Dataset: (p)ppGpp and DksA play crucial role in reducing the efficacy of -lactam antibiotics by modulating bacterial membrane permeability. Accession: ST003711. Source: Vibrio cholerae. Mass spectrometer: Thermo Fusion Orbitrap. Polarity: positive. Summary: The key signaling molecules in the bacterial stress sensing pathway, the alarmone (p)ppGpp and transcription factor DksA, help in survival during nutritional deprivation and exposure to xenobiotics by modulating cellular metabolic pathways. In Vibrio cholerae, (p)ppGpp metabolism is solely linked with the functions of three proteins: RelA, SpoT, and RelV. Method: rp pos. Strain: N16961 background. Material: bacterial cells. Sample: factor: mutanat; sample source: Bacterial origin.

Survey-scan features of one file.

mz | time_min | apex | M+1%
404.9741 | 0.93 | 1.0e4 | -
299.0853 | 0.93 | 5.4e3 | -
233.9457 | 0.96 | 3.0e4 | -
321.9619 | 0.96 | 3.0e4 | -
341.0034 | 0.96 | 2.9e4 | -
234.9536 | 0.96 | 2.8e4 | -
167.0914 | 0.96 | 2.6e4 | -
291.0198 | 0.96 | 1.8e4 | -
463.0007 | 0.96 | 6.6e3 | -
187.0965 | 0.96 | 6.4e3 | -
322.9697 | 0.99 | 3.1e4 | -
441.0189 | 0.99 | 2.2e4 | -
204.9924 | 0.99 | 2.1e4 | -
203.0037 | 0.99 | 2.0e4 | -
176.9974 | 0.99 | 8.0e3 | -
118.9791 | 1.02 | 4.3e3 | -
80.0208 | 1.05 | 3.2e4 | -
159.0310 | 1.05 | 2.1e4 | -
180.9842 | 1.05 | 1.9e4 | -
130.9652 | 1.05 | 1.7e4 | -
237.0793 | 1.05 | 1.2e4 | -
209.9644 | 1.05 | 1.2e4 | -
246.1812 | 1.05 | 8.9e3 | -
116.9772 | 1.05 | 7.3e3 | -
179.1066 | 1.05 | 6.0e3 | -
373.0806 | 1.05 | 4.9e3 | -
136.0757 | 1.05 | 4.2e3 | -
240.9876 | 1.08 | 4.2e4 | -
178.9460 | 1.08 | 2.6e4 | -
484.2016 | 1.08 | 1.9e4 | -
194.9902 | 1.08 | 1.8e4 | -
233.1570 | 1.08 | 1.5e4 | -
223.9437 | 1.08 | 1.4e4 | -
165.0066 | 1.08 | 1.1e4 | -
317.2121 | 1.08 | 9.3e3 | -
266.0871 | 1.08 | 7.6e3 | -
175.1329 | 1.08 | 6.6e3 | -
139.0536 | 1.08 | 6.3e3 | -
161.9813 | 1.08 | 5.9e3 | -
192.1053 | 1.08 | 5.5e3 | -
141.0547 | 1.08 | 4.9e3 | -
129.1023 | 1.11 | 6.6e3 | -
307.1904 | 1.11 | 6.1e3 | -
484.1167 | 1.14 | 3.8e4 | -
130.9651 | 1.14 | 1.8e4 | -
287.1112 | 1.14 | 1.5e4 | -
308.0643 | 1.14 | 7.4e3 | -
161.0961 | 1.14 | 5.9e3 | -
153.0537 | 1.17 | 3.7e4 | -
375.2238 | 1.17 | 1.5e4 | -
392.3372 | 1.17 | 1.3e4 | -
260.1969 | 1.17 | 9.0e3 | -
225.1848 | 1.17 | 7.7e3 | -
189.0870 | 1.17 | 7.4e3 | -
147.0139 | 1.17 | 5.8e3 | -
136.1203 | 1.17 | 5.6e3 | -
112.0758 | 1.17 | 4.8e3 | -
376.2595 | 1.17 | 4.7e3 | -
196.9870 | 1.20 | 3.3e4 | -
214.9975 | 1.20 | 3.1e4 | -
243.9777 | 1.20 | 2.1e4 | -
130.0864 | 1.20 | 1.6e4 | -
278.9812 | 1.20 | 1.6e4 | -
245.0768 | 1.20 | 1.6e4 | -
267.0587 | 1.20 | 1.4e4 | -
229.0035 | 1.20 | 1.4e4 | -
301.1507 | 1.20 | 1.1e4 | -
259.0925 | 1.20 | 1.1e4 | -
192.1594 | 1.20 | 9.7e3 | -
219.0192 | 1.20 | 8.2e3 | -
246.1449 | 1.20 | 4.1e3 | -
212.9593 | 1.23 | 3.4e4 | -
240.1078 | 1.23 | 3.3e4 | -
205.0707 | 1.23 | 2.5e4 | -
187.0601 | 1.23 | 1.8e4 | -
285.0410 | 1.23 | 1.8e4 | -
370.0524 | 1.23 | 1.5e4 | -
199.0200 | 1.23 | 1.3e4 | -
320.1453 | 1.23 | 1.2e4 | -
323.9788 | 1.23 | 1.2e4 | -
257.9570 | 1.23 | 1.1e4 | -
359.3157 | 1.23 | 9.0e3 | -
211.0689 | 1.23 | 8.2e3 | -
254.9754 | 1.23 | 6.5e3 | -
261.0371 | 1.25 | 3.5e4 | -
135.0165 | 1.25 | 1.9e4 | -
172.9770 | 1.25 | 1.6e4 | -
125.9863 | 1.25 | 1.3e4 | -
306.3003 | 1.25 | 1.2e4 | -
332.2796 | 1.25 | 7.3e3 | -
271.0901 | 1.25 | 6.1e3 | -
143.9969 | 1.25 | 5.7e3 | -
118.0945 | 1.25 | 4.1e3 | -
373.1049 | 1.28 | 2.8e4 | -
320.3160 | 1.28 | 2.5e4 | -
176.0554 | 1.28 | 1.5e4 | -
158.0029 | 1.28 | 7.7e3 | -
278.2327 | 1.28 | 6.4e3 | -
193.1222 | 1.28 | 6.3e3 | -
330.0731 | 1.31 | 3.2e4 | -
81.0449 | 1.31 | 4.3e3 | -
125.0383 | 1.34 | 2.0e4 | -
96.0445 | 1.34 | 7.1e3 | -
276.1079 | 1.34 | 6.8e3 | -
225.1841 | 1.34 | 6.1e3 | -
177.0070 | 1.34 | 4.7e3 | -
168.0656 | 1.37 | 3.7e4 | -
123.0554 | 1.37 | 2.7e4 | -
148.0428 | 1.37 | 1.1e4 | -
111.0554 | 1.37 | 4.1e3 | -
680.1100 | 1.40 | 1.9e4 | -
225.2213 | 1.40 | 1.1e4 | -
124.1204 | 1.40 | 6.2e3 | -
285.2425 | 1.40 | 5.7e3 | -
236.0766 | 1.40 | 4.6e3 | -
131.0340 | 1.43 | 4.1e4 | -
104.0530 | 1.43 | 3.3e4 | -
251.0696 | 1.43 | 1.5e4 | -
199.1077 | 1.43 | 8.1e3 | -
129.0544 | 1.43 | 7.7e3 | -
303.1664 | 1.43 | 7.6e3 | -
289.1507 | 1.43 | 6.8e3 | -
219.0080 | 1.43 | 6.4e3 | -
247.9615 | 1.43 | 5.2e3 | -
304.1141 | 1.43 | 5.1e3 | -
201.1121 | 1.43 | 4.3e3 | -
232.9969 | 1.46 | 1.7e4 | -
85.0286 | 1.46 | 1.6e4 | -
356.0693 | 1.46 | 1.1e4 | -
198.0373 | 1.46 | 1.1e4 | -
221.0845 | 1.46 | 9.1e3 | -
365.0687 | 1.46 | 8.9e3 | -
248.9690 | 1.46 | 7.8e3 | -
115.0503 | 1.46 | 6.6e3 | -
193.1217 | 1.46 | 6.5e3 | -
193.0084 | 1.46 | 6.5e3 | -
143.9591 | 1.46 | 6.3e3 | -
158.0812 | 1.46 | 6.2e3 | -
702.0921 | 1.46 | 5.3e3 | -
362.1389 | 1.46 | 4.7e3 | -
161.9814 | 1.46 | 4.6e3 | -
265.2162 | 1.46 | 4.5e3 | -
236.2091 | 1.46 | 4.5e3 | -
241.9541 | 1.46 | 4.0e3 | -
149.1325 | 1.49 | 8.7e3 | -
103.0391 | 1.49 | 7.2e3 | -
227.1643 | 1.49 | 5.5e3 | -
173.0801 | 1.49 | 4.5e3 | -
83.0493 | 1.49 | 4.3e3 | -
220.0816 | 1.52 | 2.2e4 | -
159.1128 | 1.52 | 8.3e3 | -
253.2526 | 1.52 | 7.9e3 | -
373.0807 | 1.52 | 6.9e3 | -
184.0581 | 1.52 | 6.6e3 | -
237.1850 | 1.52 | 6.5e3 | -
333.1770 | 1.52 | 6.2e3 | -
300.0613 | 1.52 | 5.5e3 | -
520.1392 | 1.52 | 5.5e3 | -
105.9349 | 1.52 | 4.7e3 | -
255.1721 | 1.52 | 4.7e3 | -
184.9693 | 1.52 | 4.6e3 | -
205.0707 | 1.55 | 2.4e4 | -
240.1078 | 1.55 | 1.7e4 | -
187.0601 | 1.55 | 1.3e4 | -
225.1829 | 1.55 | 6.6e3 | -
215.2006 | 1.55 | 6.5e3 | -
193.0343 | 1.58 | 1.0e4 | -
236.9983 | 1.58 | 9.6e3 | -
139.0026 | 1.58 | 9.1e3 | -
130.9652 | 1.61 | 2.6e4 | -
381.1018 | 1.61 | 2.3e4 | -
249.1850 | 1.61 | 2.2e4 | -
175.0238 | 1.61 | 1.7e4 | -
147.0289 | 1.61 | 1.7e4 | -
291.9513 | 1.61 | 1.4e4 | -
262.9979 | 1.61 | 1.2e4 | -
186.9914 | 1.61 | 7.9e3 | -
197.1154 | 1.61 | 5.9e3 | -
95.0493 | 1.61 | 5.4e3 | -
187.0965 | 1.61 | 5.2e3 | -
129.0183 | 1.64 | 3.2e4 | -
224.0778 | 1.64 | 2.4e4 | -
351.0549 | 1.64 | 1.7e4 | -
224.1142 | 1.64 | 1.2e4 | -
250.1299 | 1.64 | 1.0e4 | -
411.2968 | 1.64 | 9.9e3 | -
157.0132 | 1.64 | 9.3e3 | -
382.9921 | 1.64 | 8.4e3 | -
373.0370 | 1.64 | 7.9e3 | -
489.0697 | 1.64 | 7.7e3 | -
275.1351 | 1.64 | 7.4e3 | -
261.0092 | 1.64 | 5.9e3 | -
153.0339 | 1.64 | 4.8e3 | -
274.0815 | 1.67 | 2.0e4 | -
360.1165 | 1.67 | 1.2e4 | -
220.9982 | 1.67 | 1.1e4 | -
503.0585 | 1.67 | 9.9e3 | -
367.0199 | 1.67 | 9.8e3 | -
292.9591 | 1.67 | 9.4e3 | -
477.0421 | 1.67 | 9.3e3 | -
419.2630 | 1.67 | 8.5e3 | -
362.9799 | 1.67 | 8.4e3 | -
409.0195 | 1.67 | 7.1e3 | -
119.0352 | 1.67 | 7.1e3 | -
337.9945 | 1.67 | 6.3e3 | -
399.0365 | 1.67 | 5.4e3 | -
165.0910 | 1.70 | 3.6e4 | 16
276.9868 | 1.70 | 2.2e4 | -
433.2787 | 1.70 | 1.7e4 | -
296.0635 | 1.70 | 1.4e4 | -
311.0402 | 1.70 | 1.3e4 | -
357.0368 | 1.70 | 7.6e3 | -
137.0255 | 1.70 | 7.2e3 | -
205.1183 | 1.70 | 5.8e3 | -
253.0148 | 1.70 | 4.3e3 | -
247.1289 | 1.73 | 4.2e4 | -
298.1147 | 1.73 | 1.4e4 | -
182.1036 | 1.73 | 1.1e4 | -
180.0880 | 1.73 | 8.8e3 | -
320.1453 | 1.76 | 1.0e4 | -
115.0388 | 1.76 | 7.6e3 | -
165.1387 | 1.76 | 6.7e3 | -
141.0659 | 1.76 | 5.8e3 | -
131.1067 | 1.76 | 5.7e3 | -
299.1264 | 1.76 | 5.4e3 | -
270.2509 | 1.76 | 4.4e3 | -
389.2144 | 1.76 | 4.3e3 | -
151.1482 | 1.79 | 1.0e4 | -
369.3518 | 1.79 | 7.6e3 | -
187.1077 | 1.79 | 6.5e3 | -
83.0493 | 1.79 | 5.5e3 | -
225.1487 | 1.79 | 4.4e3 | -
272.2301 | 1.79 | 4.4e3 | -
194.1621 | 1.79 | 4.1e3 | -
299.2581 | 1.82 | 1.6e4 | -
146.9740 | 1.82 | 7.4e3 | -
159.0652 | 1.82 | 6.7e3 | -
163.0608 | 1.82 | 6.6e3 | -
155.0816 | 1.82 | 5.7e3 | -
243.1955 | 1.82 | 5.2e3 | -
173.0798 | 1.82 | 5.2e3 | -
191.1794 | 1.82 | 4.1e3 | -
223.0966 | 1.82 | 4.0e3 | -
242.2196 | 1.82 | 3.8e3 | -
152.0319 | 1.85 | 2.6e4 | -
166.0724 | 1.85 | 1.6e4 | -
246.1449 | 1.85 | 1.4e4 | -
139.1482 | 1.85 | 1.0e4 | -
239.2370 | 1.85 | 9.0e3 | -
100.0839 | 1.85 | 8.4e3 | -
278.1833 | 1.85 | 6.1e3 | -
174.1278 | 1.85 | 5.6e3 | -
227.1642 | 1.85 | 5.6e3 | -
104.0707 | 1.85 | 4.8e3 | -
207.2108 | 1.85 | 4.3e3 | -
290.1347 | 1.87 | 2.8e4 | -
135.0805 | 1.87 | 2.3e4 | -
171.1744 | 1.87 | 1.4e4 | -
141.0910 | 1.87 | 1.4e4 | -
184.0581 | 1.87 | 1.2e4 | -
374.1031 | 1.87 | 1.2e4 | -
277.2487 | 1.87 | 1.0e4 | -
76.0395 | 1.87 | 9.2e3 | -
218.2196 | 1.87 | 7.9e3 | -
129.0546 | 1.87 | 6.4e3 | -
455.4073 | 1.87 | 5.2e3 | -
152.0165 | 1.87 | 4.5e3 | -
302.1720 | 1.87 | 4.4e3 | -
175.0966 | 1.87 | 4.0e3 | -
237.1823 | 1.87 | 3.9e3 | -
184.9856 | 1.87 | 3.6e3 | -
299.0793 | 1.90 | 1.7e4 | -
99.0442 | 1.90 | 1.3e4 | -
141.0547 | 1.90 | 5.3e3 | -
143.0340 | 1.90 | 3.8e3 | -
132.9983 | 1.93 | 1.4e4 | -
184.9693 | 1.93 | 8.3e3 | -
203.1795 | 1.93 | 8.2e3 | -
468.1020 | 1.93 | 5.9e3 | -
208.0638 | 1.93 | 5.9e3 | -
368.0854 | 1.93 | 5.8e3 | -
286.2822 | 1.93 | 5.4e3 | -
163.0754 | 1.93 | 4.4e3 | -
256.1601 | 1.93 | 3.9e3 | -
266.0424 | 1.96 | 1.8e4 | -
255.2683 | 1.96 | 1.3e4 | -
270.0137 | 1.96 | 1.0e4 | -
333.1770 | 1.96 | 8.6e3 | -
237.1847 | 1.96 | 6.3e3 | -
139.0390 | 1.96 | 5.3e3 | -
332.1454 | 1.96 | 4.8e3 | -
95.0605 | 1.96 | 3.9e3 | -
165.0910 | 1.99 | 4.0e4 | -
123.1169 | 1.99 | 3.2e4 | -
75.0442 | 1.99 | 3.1e4 | -
158.1540 | 1.99 | 1.7e4 | -
233.1132 | 1.99 | 1.1e4 | -
79.0544 | 1.99 | 8.7e3 | -
165.1638 | 1.99 | 6.3e3 | -
251.2006 | 1.99 | 5.0e3 | -
207.1591 | 1.99 | 4.9e3 | -
241.2050 | 1.99 | 4.8e3 | -
241.9541 | 1.99 | 4.6e3 | -
147.9657 | 1.99 | 4.2e3 | -
186.1570 | 1.99 | 3.9e3 | -
331.2843 | 2.02 | 1.4e4 | -
213.2213 | 2.02 | 9.3e3 | -
201.1849 | 2.02 | 7.7e3 | -
74.0683 | 2.02 | 7.3e3 | -
151.0088 | 2.02 | 4.9e3 | -
450.1143 | 2.02 | 4.8e3 | -
150.1125 | 2.02 | 3.9e3 | -
130.9652 | 2.05 | 2.8e4 | -
183.1744 | 2.05 | 1.9e4 | -
332.0755 | 2.05 | 1.7e4 | -
259.1037 | 2.05 | 1.7e4 | -
391.1088 | 2.05 | 1.6e4 | -
133.1013 | 2.05 | 1.5e4 | -
217.1071 | 2.05 | 8.6e3 | -
344.0896 | 2.05 | 7.3e3 | -
229.1799 | 2.05 | 6.2e3 | -
176.9707 | 2.05 | 5.7e3 | -
245.9489 | 2.05 | 4.2e3 | -
85.0649 | 2.08 | 2.1e4 | -
136.9532 | 2.08 | 2.0e4 | -
99.1170 | 2.08 | 1.8e4 | -
106.9921 | 2.08 | 1.2e4 | -
170.0812 | 2.08 | 1.1e4 | -
362.1388 | 2.08 | 7.1e3 | -
161.9814 | 2.08 | 5.1e3 | -
179.1794 | 2.08 | 4.8e3 | -
191.1794 | 2.08 | 4.4e3 | -
306.2429 | 2.08 | 3.6e3 | -
271.2632 | 2.11 | 1.9e4 | -
141.0910 | 2.11 | 1.7e4 | -
119.0856 | 2.11 | 1.6e4 | -
139.0503 | 2.11 | 1.1e4 | -
93.0700 | 2.11 | 1.0e4 | -
195.9665 | 2.11 | 6.2e3 | -
442.3012 | 2.11 | 4.9e3 | -
90.0632 | 2.11 | 4.9e3 | -
206.1985 | 2.11 | 4.4e3 | -
104.0343 | 2.11 | 4.2e3 | -
374.0975 | 2.14 | 3.7e4 | -
223.1603 | 2.14 | 7.2e3 | -
130.1308 | 2.14 | 4.1e3 | -
101.0234 | 2.17 | 3.3e4 | -
202.9863 | 2.17 | 3.0e4 | -
275.0075 | 2.17 | 2.3e4 | -
218.9587 | 2.17 | 1.9e4 | -
164.9481 | 2.17 | 1.6e4 | -
167.0554 | 2.17 | 1.4e4 | -
174.9914 | 2.17 | 1.3e4 | -
207.0080 | 2.17 | 1.3e4 | -
115.0389 | 2.17 | 1.3e4 | -
163.1118 | 2.17 | 1.2e4 | -
162.9978 | 2.17 | 1.1e4 | -
187.0087 | 2.17 | 1.0e4 | -
221.0236 | 2.17 | 9.5e3 | -
188.1155 | 2.17 | 9.4e3 | -
249.9770 | 2.17 | 9.0e3 | -
264.1078 | 2.17 | 7.0e3 | -
235.9614 | 2.17 | 6.2e3 | -
318.1297 | 2.17 | 6.1e3 | -
158.0812 | 2.17 | 4.8e3 | -
200.9724 | 2.17 | 3.6e3 | -
217.1183 | 2.20 | 2.1e4 | -
286.0898 | 2.20 | 1.5e4 | -
253.2164 | 2.20 | 1.2e4 | -
169.0860 | 2.20 | 7.0e3 | -
246.0973 | 2.20 | 6.2e3 | -
187.0965 | 2.20 | 6.1e3 | -
160.0969 | 2.20 | 5.6e3 | -
88.0394 | 2.20 | 5.0e3 | -
97.0077 | 2.20 | 4.7e3 | -
81.0449 | 2.20 | 4.2e3 | -
250.1884 | 2.20 | 4.0e3 | -
181.0859 | 2.20 | 3.5e3 | -
202.1801 | 2.23 | 3.4e4 | 16
237.2213 | 2.23 | 1.5e4 | -
90.9478 | 2.23 | 1.4e4 | -
183.1015 | 2.23 | 1.0e4 | -
197.1900 | 2.23 | 9.9e3 | -
241.2526 | 2.23 | 4.7e3 | -
428.3816 | 2.23 | 4.5e3 | -
112.0758 | 2.23 | 4.1e3 | -
138.0550 | 2.23 | 3.8e3 | -
217.2162 | 2.26 | 4.1e4 | -
463.1457 | 2.26 | 1.9e4 | -
223.2057 | 2.26 | 1.4e4 | -
135.9454 | 2.26 | 1.1e4 | -
228.0301 | 2.26 | 8.2e3 | -
193.1223 | 2.26 | 7.8e3 | -
241.1799 | 2.26 | 7.2e3 | -
179.1066 | 2.26 | 7.1e3 | -
430.0887 | 2.26 | 5.6e3 | -
152.0165 | 2.26 | 5.3e3 | -
394.3471 | 2.26 | 4.6e3 | -
189.1122 | 2.26 | 4.6e3 | -
107.0009 | 2.26 | 4.0e3 | -
